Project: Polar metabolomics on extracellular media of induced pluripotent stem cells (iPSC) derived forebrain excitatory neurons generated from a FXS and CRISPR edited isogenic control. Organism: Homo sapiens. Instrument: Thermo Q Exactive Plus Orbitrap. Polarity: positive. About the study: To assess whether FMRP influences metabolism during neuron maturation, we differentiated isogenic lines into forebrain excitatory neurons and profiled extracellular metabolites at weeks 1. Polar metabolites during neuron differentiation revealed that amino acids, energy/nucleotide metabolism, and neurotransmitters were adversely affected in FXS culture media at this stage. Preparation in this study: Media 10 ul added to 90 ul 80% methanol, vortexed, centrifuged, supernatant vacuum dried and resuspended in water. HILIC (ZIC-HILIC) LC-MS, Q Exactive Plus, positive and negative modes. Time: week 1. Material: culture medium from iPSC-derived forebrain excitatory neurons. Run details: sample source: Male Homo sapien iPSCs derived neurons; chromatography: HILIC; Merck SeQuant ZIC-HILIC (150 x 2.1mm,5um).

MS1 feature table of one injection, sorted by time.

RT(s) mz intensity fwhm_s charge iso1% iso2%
119 434.312 1.6e5 6 - - -
119 703.214 1.5e5 12 - - -
119 378.212 1.2e5 7 - - -
119 295.227 1.1e5 6 - - -
119 463.328 9.1e4 6 - - -
119 171.138 7.3e4 25 - - -
121 105.070 2.6e5 9 - - -
121 137.096 1.8e5 21 - - -
121 109.101 1.3e5 6 - - -
121 258.243 1.2e5 6 - - -
121 121.065 1.1e5 6 - - -
122 111.081 1.7e5 21 - - -
122 318.191 1.1e5 7 - - -
122 195.138 9.9e4 6 - - -
124 398.241 2.4e5 13 - - -
124 118.065 1.6e5 11 - - -
127 160.062 3.1e5 13 - - -
127 195.005 3.1e5 14 - - -
127 104.362 3.0e5 10 - - -
127 470.478 2.7e5 14 - - -
127 149.000 2.1e5 13 - - -
128 469.815 3.3e5 10 - - -
128 97.026 2.7e5 14 - - -
128 137.046 2.5e5 11 - - -
128 470.466 2.3e5 17 - - -
128 117.785 2.1e5 13 - - -
128 109.051 1.8e5 11 - - -
129 206.112 2.8e5 18 - - -
129 121.101 1.4e5 27 - - -
129 963.265 1.3e5 13 - - -
131 240.180 2.1e5 6 - - -
132 71.049 3.1e5 14 - - -
132 456.129 2.8e5 7 - - -
132 283.058 1.4e5 16 - - -
132 101.060 1.3e5 17 - - -
134 97.065 2.5e5 23 - - -
134 169.086 1.3e5 14 - - -
134 255.159 1.2e5 11 - - -
134 324.201 8.5e4 7 - - -
135 962.264 4.1e5 21 - - -
